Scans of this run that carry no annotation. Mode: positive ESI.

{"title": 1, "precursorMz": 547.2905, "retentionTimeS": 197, "mz_array": [147.0974, 147.1221, 151.1234, 167.0380, 181.0480, 182.1705, 191.1259, 233.0771, 233.1074, 294.2077, 301.1476, 307.1534, 308.0915, 337.1032, 338.1063, 339.1075, 363.1465, 365.1428, 372.0861, 386.1291, 420.2225, 471.2731, 472.9407, 486.1333, 502.4135, 505.1447, 527.0510, 531.3265], "intensity_array": [928, 962, 894, 894, 1546, 1065, 859, 2406, 859, 1100, 962, 1237, 1031, 10000, 2130, 1031, 1340, 1168, 1168, 997, 928, 997, 962, 894, 928, 1065, 997, 1340]}

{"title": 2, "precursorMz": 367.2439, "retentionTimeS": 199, "mz_array": [108.9731, 128.0601, 135.0424, 159.0739, 165.0856, 167.0669, 178.0479, 185.1160, 195.0988, 201.1413, 205.1313, 206.1321, 221.0792, 233.2258, 247.0848, 251.1244, 252.1321, 266.1761, 279.1671, 290.8106, 293.1341, 309.1679, 311.1682, 347.2624, 349.1895, 354.0836, 365.1354, 365.1908], "intensity_array": [833, 639, 694, 1278, 666, 1194, 722, 1083, 639, 777, 1778, 666, 666, 639, 750, 2722, 889, 666, 639, 694, 1278, 1389, 777, 777, 1000, 833, 10000, 3277]}

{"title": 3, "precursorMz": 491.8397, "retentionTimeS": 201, "mz_array": [137.0587, 207.1153, 211.1736, 227.1781, 232.1264, 236.1590, 249.1522, 254.1503, 263.1361, 264.0878, 265.1384, 266.8610, 281.1323, 321.1790, 415.6617, 429.1631, 472.7898, 473.2866, 480.8097, 481.1353, 481.2990, 483.2771, 483.7729, 484.2870, 484.5782, 489.3128, 489.8109, 490.3127], "intensity_array": [2696, 2173, 2957, 2869, 2957, 3479, 2522, 2957, 2522, 2348, 2261, 2261, 3217, 2261, 2261, 2348, 4869, 3392, 5304, 2261, 3129, 10000, 3739, 3827, 2261, 7478, 3564, 3827]}

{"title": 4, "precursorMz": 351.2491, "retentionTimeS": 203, "mz_array": [106.0068, 121.0618, 147.0980, 155.0356, 156.0938, 158.9210, 165.0933, 174.0590, 184.0135, 190.0935, 195.0437, 196.0892, 213.1129, 223.0634, 235.0946, 271.1167, 283.0910, 293.1367, 307.1430, 310.1366, 313.2960, 315.1800, 329.1602, 331.1746, 333.1735, 334.2033, 335.1771, 349.1991], "intensity_array": [4424, 4808, 4424, 7886, 4424, 4424, 4808, 4616, 4616, 5384, 4808, 4424, 4616, 5384, 10000, 6731, 4616, 6155, 7310, 4808, 4808, 6539, 5576, 7694, 5192, 4424, 5000, 6539]}

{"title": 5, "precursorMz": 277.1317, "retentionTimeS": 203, "mz_array": [103.0531, 105.0334, 120.0793, 135.1141, 137.1090, 141.0861, 147.1366, 152.0612, 153.0901, 156.0665, 163.0380, 188.0597, 189.0863, 191.1837, 193.1904, 194.0896, 198.9815, 199.1161, 208.1181, 219.0754, 221.1019, 234.0829, 239.1047, 241.1721, 257.1993, 258.1569, 261.2104, 262.1979], "intensity_array": [8623, 9308, 7931, 7589, 7931, 7589, 6897, 8274, 6897, 8623, 7589, 7240, 7240, 6897, 6897, 7240, 6897, 10000, 8966, 8623, 9657, 7931, 8274, 7931, 8623, 7240, 7240, 7589]}

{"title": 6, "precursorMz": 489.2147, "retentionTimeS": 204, "mz_array": [94.0469, 100.9905, 128.9663, 137.0579, 142.9976, 145.0173, 147.0450, 151.0090, 161.0160, 163.0267, 164.0286, 167.0062, 180.0667, 181.0370, 187.0244, 194.1147, 203.0233, 227.0697, 245.0880, 245.1098, 245.1378, 246.1506, 251.0790, 261.1624, 273.0613, 279.1556, 289.1585, 438.2277], "intensity_array": [2000, 4240, 1840, 2241, 2319, 10000, 2319, 2000, 2000, 4482, 1920, 2241, 2080, 4399, 3360, 2000, 2160, 1920, 2160, 2000, 1920, 2000, 5361, 1920, 2639, 1920, 2080, 2241]}

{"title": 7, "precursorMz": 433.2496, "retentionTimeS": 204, "mz_array": [127.0748, 137.0611, 155.0700, 156.0691, 163.0372, 169.0797, 174.0827, 187.0278, 199.0602, 199.1499, 217.1069, 223.1013, 233.0792, 234.0792, 246.0881, 255.1501, 274.0714, 282.0985, 298.8371, 307.1189, 317.1618, 325.1111, 335.1832, 362.8476, 372.0789, 375.2228, 387.0853, 389.1795], "intensity_array": [3237, 1477, 3123, 2500, 1420, 1363, 1477, 1647, 2102, 1420, 2386, 1704, 10000, 2612, 1477, 1420, 1704, 1420, 1647, 1420, 2612, 1590, 1931, 1477, 1420, 1420, 1420, 3351]}

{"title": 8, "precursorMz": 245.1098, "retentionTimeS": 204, "mz_array": [96.0707, 100.9910, 107.0802, 115.0799, 123.0167, 124.0466, 126.0409, 133.0512, 145.0165, 155.0718, 156.0715, 163.0259, 173.0925, 175.0784, 175.1495, 181.0618, 182.0692, 183.0534, 188.0925, 191.1049, 202.1172, 203.1146, 209.1532, 210.1585, 225.0786, 234.0862, 236.0982, 243.2322], "intensity_array": [931, 1242, 827, 862, 759, 931, 931, 966, 3621, 793, 897, 3621, 793, 1035, 793, 10000, 966, 1621, 827, 1310, 1552, 793, 5967, 862, 793, 827, 931, 1207]}

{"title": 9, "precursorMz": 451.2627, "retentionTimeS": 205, "mz_array": [101.0595, 111.0441, 112.0483, 113.0617, 127.0742, 129.0542, 137.0594, 155.0706, 173.0806, 174.0821, 199.0949, 217.1071, 218.1103, 235.1172, 249.1437, 261.1320, 262.1368, 323.1688, 327.1418, 345.1513, 346.1581, 347.1606, 389.1770, 390.1866, 433.2064, 434.2102, 435.2115], "intensity_array": [400, 1332, 285, 258, 477, 236, 280, 2313, 3574, 296, 455, 10000, 1266, 411, 389, 1875, 252, 1151, 373, 625, 422, 219, 1365, 323, 7397, 1393, 477]}

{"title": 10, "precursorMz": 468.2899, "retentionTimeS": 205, "mz_array": [99.0439, 109.0977, 111.0437, 127.0762, 151.1137, 155.0694, 173.0810, 195.0882, 207.1033, 217.1070, 218.1107, 223.0983, 235.1160, 239.0802, 261.1330, 265.1436, 267.1547, 274.0351, 323.1710, 324.1702, 327.1457, 345.1518, 389.1750, 433.2066, 434.2077, 435.2057, 451.2167, 453.2239], "intensity_array": [679, 679, 1407, 646, 497, 2666, 3525, 480, 762, 10000, 1771, 712, 2517, 497, 2334, 629, 811, 612, 2566, 596, 480, 1837, 2036, 7036, 1738, 994, 1572, 580]}

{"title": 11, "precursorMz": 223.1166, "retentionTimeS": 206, "mz_array": [91.0476, 95.0911, 110.0593, 111.0796, 119.0826, 133.0999, 137.0602, 139.1186, 146.1061, 157.0990, 161.0587, 161.1092, 163.1295, 175.0757, 175.1520, 181.1094, 185.0723, 191.1452, 205.0848, 207.1345, 221.0783], "intensity_array": [2184, 2413, 2644, 2529, 2874, 10000, 2413, 2184, 2184, 2644, 2299, 2644, 2299, 2644, 2184, 2529, 2413, 2529, 2758, 4369, 2989]}

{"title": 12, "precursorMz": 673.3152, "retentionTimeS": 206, "mz_array": [119.0849, 125.0586, 137.0588, 140.0495, 151.0383, 151.0754, 151.1137, 153.0556, 159.0805, 169.0459, 181.0499, 182.0538, 183.0565, 199.0611, 249.0870, 295.0862, 313.0916, 313.1418, 314.0946, 323.1905, 325.0935, 331.1527, 332.1586, 343.1038, 343.1497, 344.1056, 381.1540, 511.1947], "intensity_array": [356, 400, 400, 551, 1691, 534, 294, 925, 294, 392, 10000, 845, 329, 721, 329, 329, 1255, 338, 320, 392, 1005, 1094, 383, 2456, 756, 1050, 347, 409]}

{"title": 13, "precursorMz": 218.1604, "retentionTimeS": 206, "mz_array": [83.0451, 93.0046, 93.0564, 101.0595, 105.0325, 111.0427, 127.0743, 129.0528, 130.0614, 135.0795, 139.1127, 151.0819, 155.0701, 155.1116, 157.0716, 161.1319, 165.0678, 172.0998, 173.0807, 183.1040, 184.0755, 185.1145, 201.1102, 202.1167, 203.1243], "intensity_array": [582, 608, 506, 582, 734, 3164, 633, 2659, 481, 506, 532, 481, 430, 557, 506, 532, 506, 506, 608, 759, 658, 430, 10000, 2279, 532]}

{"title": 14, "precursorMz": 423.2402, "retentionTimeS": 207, "mz_array": [113.1068, 149.0627, 166.0861, 183.0546, 202.0872, 213.1507, 214.0428, 218.0349, 223.0936, 224.0952, 225.1109, 229.1446, 230.1389, 241.0703, 245.1332, 247.1310, 249.1543, 258.0866, 267.1925, 278.1416, 281.0840, 313.1342, 381.7132, 405.2273, 405.2595, 420.2227, 421.2156, 423.2343], "intensity_array": [502, 867, 502, 502, 525, 502, 502, 662, 10000, 1324, 3127, 548, 571, 525, 936, 502, 913, 685, 502, 616, 548, 594, 594, 502, 525, 594, 776, 662]}

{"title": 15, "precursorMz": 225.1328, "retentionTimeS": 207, "mz_array": [91.0553, 95.0483, 99.0063, 99.0452, 99.0780, 105.0337, 106.0334, 109.0988, 111.0775, 127.0728, 133.1015, 137.9649, 147.1176, 149.0598, 151.1109, 153.0897, 154.0945, 161.0978, 163.1108, 164.0603, 179.1073, 189.0907, 191.1393, 193.0768, 207.1391, 209.1561, 223.0939, 223.1271], "intensity_array": [1033, 1440, 1250, 951, 815, 707, 679, 1576, 679, 1820, 2854, 734, 1168, 1685, 1658, 734, 707, 1168, 842, 734, 1223, 1033, 1005, 870, 1305, 1549, 10000, 1005]}

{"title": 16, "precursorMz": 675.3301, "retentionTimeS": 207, "mz_array": [108.0234, 109.0244, 137.0604, 151.0387, 152.0433, 163.0745, 169.0505, 170.0504, 177.0931, 181.0484, 189.0929, 199.0623, 219.1025, 220.0921, 221.1183, 277.0683, 295.0791, 295.1305, 313.0915, 314.0965, 315.0960, 327.1629, 328.1588, 331.1520, 337.1072, 343.1037, 345.1683, 365.1332], "intensity_array": [769, 638, 732, 10000, 882, 1163, 3696, 769, 994, 3284, 769, 844, 807, 619, 619, 600, 1107, 1069, 7280, 2532, 751, 2120, 1032, 1407, 807, 1201, 751, 1764]}

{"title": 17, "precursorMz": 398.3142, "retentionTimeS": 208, "mz_array": [103.0744, 109.0998, 121.0655, 129.0923, 133.0863, 135.0801, 147.1020, 155.0374, 161.1082, 173.1177, 190.0747, 210.1828, 219.0932, 221.1344, 224.0971, 225.1113, 235.1670, 261.1624, 279.1671, 297.1277, 300.1790, 310.1228, 319.0946, 345.2426, 353.8407, 373.1474, 381.2474, 396.2403], "intensity_array": [9380, 1875, 3439, 8676, 3204, 2110, 10000, 1954, 2031, 7896, 2031, 1875, 2423, 2892, 3594, 2423, 2500, 3673, 2971, 1875, 1875, 2031, 1875, 2500, 1954, 2188, 6488, 3673]}

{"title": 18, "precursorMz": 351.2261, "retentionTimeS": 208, "mz_array": [132.1020, 152.0955, 155.0306, 170.0580, 171.0667, 173.0951, 178.1329, 181.1342, 185.1277, 189.0946, 192.0986, 193.1234, 197.0873, 209.0860, 215.0885, 231.1264, 245.0786, 250.9308, 251.1704, 258.1602, 273.1537, 289.1348, 313.0827, 315.1925, 317.1158, 334.8410, 349.1964, 349.7125], "intensity_array": [2650, 3131, 6987, 4337, 8791, 3974, 2650, 7948, 2650, 2891, 4095, 3131, 3252, 2650, 2770, 3131, 3131, 3011, 3011, 3131, 2891, 2891, 3011, 3131, 3131, 3011, 10000, 4095]}

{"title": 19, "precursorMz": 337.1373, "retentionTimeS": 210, "mz_array": [96.9967, 104.0568, 109.1040, 110.0698, 119.0163, 123.0498, 138.1261, 140.0866, 143.0865, 147.0475, 153.0902, 170.1206, 173.0977, 183.0681, 205.1031, 222.0788, 223.1290, 233.1198, 238.0852, 249.1262, 250.1283, 252.0944, 257.0688, 258.1283, 271.1628, 303.1795, 335.1462, 335.1826], "intensity_array": [1421, 1263, 1210, 1263, 1263, 1158, 1158, 1421, 1210, 1263, 2631, 1158, 1315, 1210, 1527, 1210, 1158, 1315, 1315, 1315, 1527, 1210, 1842, 1315, 1263, 1315, 3262, 10000]}

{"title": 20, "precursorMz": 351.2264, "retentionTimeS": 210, "mz_array": [95.0854, 114.0583, 120.0772, 123.0839, 130.0683, 133.0307, 133.0949, 135.0818, 137.0626, 146.0702, 151.0478, 154.0265, 158.1145, 159.0992, 175.1074, 189.0974, 195.0438, 205.0917, 209.1579, 225.1502, 228.1075, 231.1283, 235.0896, 256.1102, 333.2530, 348.7279, 349.1674, 349.1955], "intensity_array": [3230, 3385, 3230, 3538, 3847, 3230, 4153, 3538, 3538, 3385, 3538, 3538, 3691, 3230, 3691, 3691, 4309, 4309, 4309, 3385, 3847, 4000, 3538, 3385, 4000, 3538, 9077, 10000]}

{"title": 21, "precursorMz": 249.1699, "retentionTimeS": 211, "mz_array": [109.0667, 115.0565, 117.0765, 123.0786, 129.0522, 131.0863, 142.0563, 147.0485, 148.1176, 163.1475, 169.0772, 190.1270, 191.1421, 192.0758, 200.1024, 203.1176, 211.0596, 213.1016, 213.1510, 216.0754, 219.1111, 221.1200, 221.1525, 233.1533, 236.0953, 239.1142, 247.0955, 247.1313], "intensity_array": [7577, 7272, 9699, 6667, 9090, 6667, 8789, 10000, 6061, 6061, 6667, 5756, 6968, 6667, 8179, 6061, 4244, 6968, 5756, 6362, 6667, 6667, 6061, 6667, 5756, 8179, 5151, 6362]}

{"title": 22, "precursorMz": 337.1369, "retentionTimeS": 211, "mz_array": [105.0694, 107.0824, 109.0646, 119.0858, 120.0795, 121.1013, 137.0208, 145.0968, 155.1069, 158.1102, 165.0195, 165.0881, 179.8435, 187.0742, 199.0771, 219.0875, 223.1648, 233.1047, 239.1046, 244.1117, 265.2117, 277.0884, 291.0654, 301.1722, 308.9512, 322.1995, 335.1142, 335.1831], "intensity_array": [1484, 1484, 1355, 1291, 1614, 1549, 1614, 1549, 1291, 1484, 1420, 1614, 1355, 1355, 1549, 1291, 1614, 1484, 1484, 1742, 1677, 1484, 1549, 1420, 1549, 1484, 1420, 10000]}

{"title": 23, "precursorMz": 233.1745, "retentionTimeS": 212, "mz_array": [95.0825, 101.0627, 106.0909, 107.0844, 129.0522, 131.0521, 133.0468, 137.0999, 145.0196, 147.0789, 149.0983, 149.1260, 153.0883, 169.0151, 170.0688, 173.0825, 194.0455, 203.0949, 204.0481, 211.0606, 213.1219, 217.0527, 217.1073, 219.1140, 221.1070, 226.1270, 231.1385, 231.1628], "intensity_array": [1694, 1694, 1774, 1694, 2338, 2420, 1855, 1936, 1855, 3065, 2178, 1774, 1936, 1855, 2016, 4598, 1936, 1774, 1774, 1855, 1855, 1936, 10000, 2096, 2582, 1774, 2178, 2178]}

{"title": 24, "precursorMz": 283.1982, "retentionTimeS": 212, "mz_array": [107.0492, 107.0864, 108.0527, 109.0532, 121.0614, 123.0455, 127.1125, 132.0601, 133.0660, 134.0670, 134.1085, 135.0851, 147.0790, 148.0837, 175.1040, 178.0614, 182.1573, 189.1274, 190.1288, 197.0093, 201.1317, 223.0966, 243.0349, 261.0404, 264.1624, 264.1884, 265.1553, 281.1844], "intensity_array": [10000, 283, 837, 310, 378, 364, 297, 351, 675, 297, 297, 283, 715, 338, 338, 283, 351, 2524, 472, 310, 324, 310, 297, 418, 338, 378, 715, 310]}

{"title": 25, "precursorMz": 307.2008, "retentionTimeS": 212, "mz_array": [93.0411, 107.0485, 117.0708, 123.0808, 128.0606, 131.0482, 132.0542, 133.0670, 144.0562, 145.0675, 147.0812, 148.9852, 149.0963, 152.1054, 155.0614, 159.0803, 169.0952, 173.0967, 187.1115, 189.1244, 209.1537, 210.0965, 213.1264, 215.1411, 227.1057, 241.1199, 289.0877, 289.1711], "intensity_array": [992, 5625, 1396, 1544, 1030, 10000, 1654, 2059, 1360, 1250, 2133, 1617, 919, 992, 919, 1508, 1030, 4485, 3530, 1544, 956, 1030, 2427, 1544, 919, 1140, 956, 992]}

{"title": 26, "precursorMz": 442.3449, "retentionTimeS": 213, "mz_array": [103.0727, 129.0886, 130.0963, 133.0859, 139.0708, 147.0988, 151.0370, 167.1075, 173.1154, 177.1105, 180.1337, 187.0414, 189.1219, 191.1295, 207.1367, 213.1072, 217.0759, 217.1396, 233.0785, 261.1783, 283.1447, 287.1738, 317.1086, 349.1846, 367.2314, 395.1659, 425.2713, 434.6842], "intensity_array": [2069, 10000, 1898, 3104, 2242, 7417, 2242, 2156, 6640, 3536, 1983, 2069, 2069, 3879, 2156, 3277, 1983, 3622, 4743, 2500, 2069, 2069, 1983, 2328, 2586, 2156, 4311, 2069]}

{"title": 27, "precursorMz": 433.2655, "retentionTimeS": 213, "mz_array": [107.0496, 115.0379, 121.0629, 129.0679, 131.0475, 144.0585, 147.0764, 159.0793, 173.0610, 173.0926, 187.1100, 188.1143, 205.0822, 233.0800, 234.0779, 245.1381, 279.1473, 283.1703, 307.1690, 308.1721, 319.1705, 325.1771, 349.1779, 350.1913, 361.1816, 362.1816, 379.1864, 417.2111], "intensity_array": [3748, 1186, 997, 1078, 3450, 970, 1537, 1132, 944, 1051, 3638, 1186, 997, 889, 1321, 1132, 997, 970, 10000, 2048, 944, 1051, 2991, 1132, 1591, 1024, 1267, 916]}

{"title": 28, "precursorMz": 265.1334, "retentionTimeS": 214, "mz_array": [102.0462, 103.0522, 115.0539, 116.0589, 117.0699, 119.0835, 127.0557, 131.0491, 132.0586, 145.0647, 147.0424, 147.1173, 155.0615, 156.0558, 161.0537, 167.0715, 173.0598, 174.0641, 187.0747, 190.0632, 191.0676, 203.0692, 205.0865, 206.0897, 217.0876, 218.0863, 219.0996, 223.0928], "intensity_array": [1029, 640, 2489, 751, 1238, 556, 779, 751, 793, 2517, 640, 598, 1196, 695, 570, 1141, 10000, 1794, 1113, 6177, 1002, 1975, 9414, 1989, 4019, 1002, 556, 848]}

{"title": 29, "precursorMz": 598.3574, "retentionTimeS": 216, "mz_array": [98.9846, 107.0514, 117.0708, 121.1056, 124.9992, 137.0579, 143.0889, 153.0478, 173.0584, 184.0738, 227.0576, 232.1310, 308.8530, 352.1895, 375.1884, 415.2649, 417.2404, 428.4759, 440.1360, 440.7577, 454.0939, 468.8766, 553.3306, 557.3307, 591.5447, 595.3295, 596.2205, 596.3424], "intensity_array": [1860, 3077, 2757, 2949, 2565, 1539, 1603, 1603, 1796, 10000, 1796, 1539, 1667, 1539, 1988, 2308, 1860, 1860, 1731, 1731, 1603, 2051, 1924, 1796, 1924, 2500, 1796, 1667]}

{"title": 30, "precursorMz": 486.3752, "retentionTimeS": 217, "mz_array": [103.0754, 109.0708, 117.0909, 121.0990, 129.0912, 133.0852, 147.1000, 149.0700, 162.0682, 165.9888, 173.1171, 174.1226, 177.1124, 191.1262, 192.0756, 212.0781, 221.1358, 235.1556, 249.1037, 261.1070, 262.1176, 304.0394, 319.1444, 319.2083, 323.2113, 469.2213, 469.3012, 470.2975], "intensity_array": [5791, 3789, 3999, 2737, 6313, 8843, 10000, 2632, 3264, 2632, 9263, 2737, 7788, 3369, 2632, 2947, 2737, 3052, 5791, 6421, 3684, 2947, 2737, 2842, 4736, 3474, 6841, 3894]}

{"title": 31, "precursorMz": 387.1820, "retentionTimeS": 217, "mz_array": [137.0606, 165.0675, 191.0700, 195.0672, 201.0654, 202.0741, 205.0651, 211.1311, 217.0656, 219.0831, 234.0721, 246.0672, 247.0709, 249.0901, 250.0638, 252.0692, 263.0681, 305.0824, 319.0971, 324.0957, 337.1073, 338.1099, 339.1175, 351.1213, 351.2094, 357.1331, 359.1476, 369.1327], "intensity_array": [1381, 1448, 2256, 3301, 1683, 1953, 2491, 1414, 2054, 1582, 1852, 1683, 2323, 1482, 1549, 1616, 1448, 2627, 3772, 1515, 5625, 1381, 3435, 3435, 1381, 2559, 1582, 10000]}

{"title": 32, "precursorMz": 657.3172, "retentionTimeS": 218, "mz_array": [107.0500, 131.0840, 133.0637, 140.0455, 153.0529, 171.0737, 175.0732, 181.0493, 182.0510, 199.0569, 208.1269, 235.0929, 283.0761, 297.1459, 315.1537, 321.1495, 322.1505, 325.0912, 339.1570, 340.1545, 343.1025, 344.1052, 363.1574, 401.2327, 405.1573, 407.5020, 484.4388, 541.6119], "intensity_array": [1283, 519, 937, 533, 562, 533, 620, 10000, 1902, 1296, 461, 533, 620, 461, 822, 648, 490, 778, 735, 720, 4468, 778, 764, 533, 475, 447, 461, 547]}

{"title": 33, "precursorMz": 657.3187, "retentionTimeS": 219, "mz_array": [105.0713, 123.0863, 133.0894, 153.0579, 160.0863, 181.0496, 199.0593, 235.2039, 242.1490, 257.8217, 303.1386, 309.1852, 339.1657, 340.1911, 343.1018, 355.1136, 372.0520, 409.2537, 414.4226, 415.1373, 424.2432, 521.1432, 540.0581, 594.3578, 639.2342, 646.8763, 654.2576, 655.3373], "intensity_array": [590, 721, 829, 895, 633, 10000, 1005, 611, 633, 699, 786, 699, 1135, 917, 3296, 808, 873, 655, 611, 611, 633, 677, 611, 611, 677, 699, 633, 699]}

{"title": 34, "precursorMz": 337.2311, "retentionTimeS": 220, "mz_array": [109.0645, 117.0764, 119.0857, 127.0743, 131.0885, 143.0508, 149.0700, 153.0912, 156.0939, 167.1076, 179.0363, 189.0892, 202.1693, 213.1682, 222.0781, 233.1258, 241.1105, 244.0929, 279.1607, 299.0915, 301.1391, 305.1081, 311.1742, 313.0323, 323.1871, 335.1506, 335.1778, 335.2245], "intensity_array": [4578, 3900, 4745, 5084, 3390, 3390, 3560, 3560, 5255, 3900, 3221, 3221, 3390, 3221, 3560, 3560, 3900, 4068, 3221, 3560, 4068, 4745, 3390, 3900, 3560, 5422, 10000, 9490]}

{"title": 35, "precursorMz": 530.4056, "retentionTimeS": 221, "mz_array": [103.0759, 129.0703, 129.0908, 133.0828, 147.1015, 155.1086, 167.0690, 173.1188, 174.1206, 175.0942, 177.1064, 191.1277, 201.1246, 217.0792, 237.1596, 242.0099, 243.1371, 246.1194, 305.1839, 334.0993, 337.1518, 358.1400, 359.2811, 367.2344, 413.1648, 513.3255, 528.2646, 528.3368], "intensity_array": [6085, 4203, 6229, 3768, 10000, 5360, 6229, 8837, 3477, 6955, 3912, 4203, 3477, 6085, 3477, 3477, 3477, 3768, 3768, 4056, 4347, 3477, 3912, 7968, 3768, 6667, 5072, 5651]}

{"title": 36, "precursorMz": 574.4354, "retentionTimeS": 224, "mz_array": [103.0752, 104.0751, 127.0386, 147.1013, 193.0830, 232.1314, 235.0273, 239.0682, 277.1283, 302.1531, 303.1216, 303.1978, 307.1262, 309.1820, 323.2104, 335.1773, 361.1607, 363.2155, 365.1377, 381.2595, 385.1244, 396.2581, 519.3207, 551.1120, 557.3549, 558.3624, 567.5417, 572.5929], "intensity_array": [4710, 1739, 1667, 2971, 1957, 1667, 1739, 1667, 1739, 1667, 1667, 1884, 1739, 1812, 1812, 2464, 1812, 1667, 10000, 1667, 1812, 2319, 3407, 1667, 2755, 2826, 1884, 1667]}

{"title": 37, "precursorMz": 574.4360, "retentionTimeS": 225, "mz_array": [129.0892, 173.1173, 186.1020, 190.1051, 191.1273, 213.1162, 219.1023, 226.0703, 233.0744, 273.0490, 278.1222, 292.1793, 304.1695, 310.1722, 336.1198, 337.1060, 365.1343, 366.1382, 437.2173, 459.1549, 468.2704, 469.9500, 499.3162, 527.4860, 541.4921, 552.2328, 558.3541, 572.3236], "intensity_array": [6001, 2823, 2823, 3057, 5060, 2941, 4824, 2941, 7175, 2941, 2823, 2823, 2941, 3528, 2941, 3883, 10000, 4470, 3057, 3763, 3176, 3176, 3883, 3999, 3176, 3293, 3883, 4589]}

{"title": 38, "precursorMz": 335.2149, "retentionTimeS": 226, "mz_array": [91.0554, 105.0336, 107.0515, 112.0858, 114.1030, 120.0577, 120.0810, 137.0656, 150.0640, 163.0409, 166.1069, 167.0712, 172.0036, 175.9848, 185.1132, 191.1428, 193.0471, 197.0904, 202.1130, 220.1218, 225.1176, 231.1479, 249.1453, 272.1662, 275.1986, 299.2180, 317.2083, 333.1655], "intensity_array": [2528, 4615, 3077, 3406, 2748, 2528, 10000, 2637, 4394, 2637, 2966, 2748, 2748, 2637, 2528, 2528, 2637, 2857, 2857, 2966, 2637, 2528, 2637, 4615, 2528, 2748, 4834, 4286]}

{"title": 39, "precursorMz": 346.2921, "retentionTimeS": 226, "mz_array": [105.0333, 119.0844, 123.0791, 145.1025, 149.0970, 155.1049, 163.0754, 183.1093, 185.1144, 186.1165, 189.1260, 193.1582, 211.1686, 212.1696, 235.2047, 251.1082, 251.1985, 275.1990, 291.1895, 293.2094, 294.2170, 309.2125, 310.2357, 311.2223, 312.2243, 321.0935, 327.1788, 328.2495], "intensity_array": [816, 714, 816, 633, 1367, 857, 959, 776, 1061, 714, 653, 1163, 5732, 1327, 2327, 673, 898, 2469, 1122, 4348, 980, 919, 4163, 10000, 2408, 837, 796, 633]}

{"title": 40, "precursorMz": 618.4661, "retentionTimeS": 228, "mz_array": [129.0888, 143.1032, 149.0943, 174.1247, 175.0890, 177.1127, 187.0823, 213.0986, 235.1530, 235.1918, 241.0657, 253.1554, 304.6846, 337.1053, 355.1399, 383.2028, 415.1297, 415.2489, 424.1614, 430.2354, 471.0795, 527.3484, 581.2173, 583.2131, 592.3141, 601.3676, 616.3346, 616.7607], "intensity_array": [5870, 6304, 5217, 5650, 5870, 10000, 5650, 6304, 5434, 5217, 5000, 5000, 6304, 9783, 6087, 5434, 5217, 6087, 5650, 5217, 5870, 6520, 5217, 6520, 6087, 7171, 5870, 5870]}

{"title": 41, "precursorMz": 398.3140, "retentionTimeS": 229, "mz_array": [103.0758, 104.0831, 125.0918, 145.1033, 147.1013, 181.0881, 182.0768, 183.1420, 197.1236, 204.9949, 215.1264, 223.1367, 225.1293, 234.0861, 263.1906, 265.1588, 273.2294, 283.1548, 299.1499, 314.1521, 331.1076, 351.1306, 361.2260, 365.1879, 379.0958, 396.1588, 396.2152, 396.2854], "intensity_array": [9633, 1617, 1692, 1765, 10000, 1692, 1692, 1692, 2279, 1912, 1765, 1838, 1765, 1692, 2279, 1765, 1692, 2279, 1692, 1985, 1765, 1838, 1765, 2647, 1838, 1692, 2794, 1985]}

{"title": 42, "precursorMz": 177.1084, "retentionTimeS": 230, "mz_array": [91.0591, 93.0660, 105.0333, 105.0693, 106.0352, 107.0308, 118.0724, 119.0836, 123.0453, 124.0482, 129.0214, 133.1019, 147.0359, 147.1150, 149.1137, 165.0425, 165.0653, 166.0452, 170.0520, 175.1467], "intensity_array": [632, 494, 10000, 1423, 1324, 454, 375, 415, 1522, 454, 1680, 731, 889, 375, 415, 593, 494, 415, 395, 2056]}

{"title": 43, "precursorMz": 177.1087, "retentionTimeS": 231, "mz_array": [96.9986, 105.0336, 106.0355, 107.0678, 111.0398, 116.9787, 117.0011, 119.0835, 120.0510, 120.9940, 123.0448, 124.0443, 129.0235, 130.0202, 133.0146, 133.1012, 134.0692, 134.1015, 135.1049, 143.0722, 147.0321, 147.1174, 160.9935, 165.0416, 170.0502, 175.1464], "intensity_array": [903, 10000, 669, 803, 669, 803, 703, 669, 736, 635, 1805, 669, 1705, 736, 669, 1840, 1003, 769, 736, 1003, 2307, 736, 569, 669, 669, 1940]}

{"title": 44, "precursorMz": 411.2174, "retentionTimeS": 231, "mz_array": [160.9894, 196.0558, 217.0832, 218.0869, 223.0792, 224.0822, 232.0893, 235.0960, 305.0592, 311.1250, 351.1512, 375.2093, 377.2271], "intensity_array": [531, 358, 10000, 1964, 959, 461, 294, 294, 358, 557, 211, 205, 243]}

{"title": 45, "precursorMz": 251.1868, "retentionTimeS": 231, "mz_array": [105.0329, 109.1019, 123.0410, 123.0785, 142.0727, 159.1192, 165.0116, 173.1029, 178.9996, 183.0331, 195.0826, 196.0781, 201.0992, 215.0273, 215.1818, 217.1961, 224.1815, 231.1493, 232.1371, 233.0620, 233.1470, 234.1527, 235.1368, 240.1236, 249.1120, 249.1463, 249.1826], "intensity_array": [2129, 2038, 1853, 1760, 2408, 2223, 1760, 1853, 1760, 2223, 2129, 1853, 1760, 2038, 1853, 1853, 1760, 2129, 1945, 1760, 3520, 2129, 2038, 1945, 1297, 10000, 1760]}

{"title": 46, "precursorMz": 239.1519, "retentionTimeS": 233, "mz_array": [105.0335, 106.0357, 163.0756, 164.0789, 165.0802], "intensity_array": [4814, 347, 10000, 1805, 266]}

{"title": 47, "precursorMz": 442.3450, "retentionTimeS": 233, "mz_array": [103.0739, 111.0419, 111.0796, 135.0772, 136.0889, 137.0962, 147.1018, 148.0497, 148.1055, 155.1101, 156.1187, 175.0784, 175.1415, 187.0822, 189.0645, 191.1314, 223.1705, 246.1256, 261.1085, 278.1251, 301.0547, 345.2500, 349.1066, 353.2500, 410.2679, 425.2698, 427.2365, 432.3866], "intensity_array": [9303, 1889, 1748, 1608, 1608, 1678, 10000, 1678, 2309, 2309, 1678, 3078, 1608, 1819, 1748, 4477, 1678, 2028, 1678, 1889, 1748, 1678, 1748, 2028, 1678, 1678, 2449, 1678]}

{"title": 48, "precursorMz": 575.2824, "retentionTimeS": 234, "mz_array": [131.0930, 163.0711, 195.0938, 203.9571, 228.0624, 255.1596, 261.1070, 261.1463, 289.2126, 295.1261, 299.1327, 335.1679, 335.2109, 336.1812, 337.1051, 337.1936, 338.1102, 365.1335, 372.1593, 379.2062, 387.0344, 405.8899, 458.3792, 459.2309, 501.3404, 529.4919, 553.7143, 554.2471], "intensity_array": [539, 719, 517, 539, 517, 539, 2000, 629, 562, 742, 562, 562, 809, 1034, 10000, 809, 1910, 831, 539, 742, 539, 539, 674, 607, 584, 539, 539, 607]}

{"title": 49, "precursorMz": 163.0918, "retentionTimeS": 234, "mz_array": [99.0618, 103.0552, 105.0335, 106.0365, 106.0539, 121.0991, 123.1138, 127.0519, 128.0490, 131.0589, 135.0356, 139.0085, 139.9807, 147.0435, 155.0053, 161.0059], "intensity_array": [300, 442, 10000, 1136, 316, 347, 347, 442, 426, 410, 316, 363, 316, 300, 331, 300]}

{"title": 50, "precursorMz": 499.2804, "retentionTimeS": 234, "mz_array": [95.0619, 106.0396, 106.0703, 127.1102, 147.0113, 149.0992, 175.0311, 183.9947, 210.0762, 235.1277, 238.1159, 255.1374, 259.0933, 261.1096, 261.1969, 262.1121, 297.1038, 298.1260, 313.1098, 320.6736, 337.0973, 353.1903, 427.2710, 432.2172, 461.3147, 479.1361, 497.2058, 497.2489], "intensity_array": [462, 442, 522, 582, 462, 442, 442, 482, 482, 482, 562, 442, 1104, 10000, 442, 2169, 482, 502, 442, 623, 562, 522, 582, 462, 522, 502, 643, 582]}

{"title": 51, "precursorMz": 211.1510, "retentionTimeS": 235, "mz_array": [95.0852, 96.0863, 99.0431, 101.0606, 105.0323, 106.0380, 107.0842, 111.0796, 112.9166, 113.0624, 123.0454, 133.1018, 134.0336, 135.1150, 136.1145, 149.0595, 155.1142, 158.1075, 159.1192, 175.1508, 177.0506, 181.0792, 192.1473, 193.1214, 195.1137, 208.8618, 209.0799, 209.1528], "intensity_array": [587, 587, 587, 536, 4465, 587, 561, 561, 536, 638, 561, 893, 638, 1097, 638, 10000, 765, 612, 561, 867, 561, 587, 561, 561, 612, 612, 561, 919]}

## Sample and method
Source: Homo sapiens
Instrument: maXis
This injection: material: skin swab
Data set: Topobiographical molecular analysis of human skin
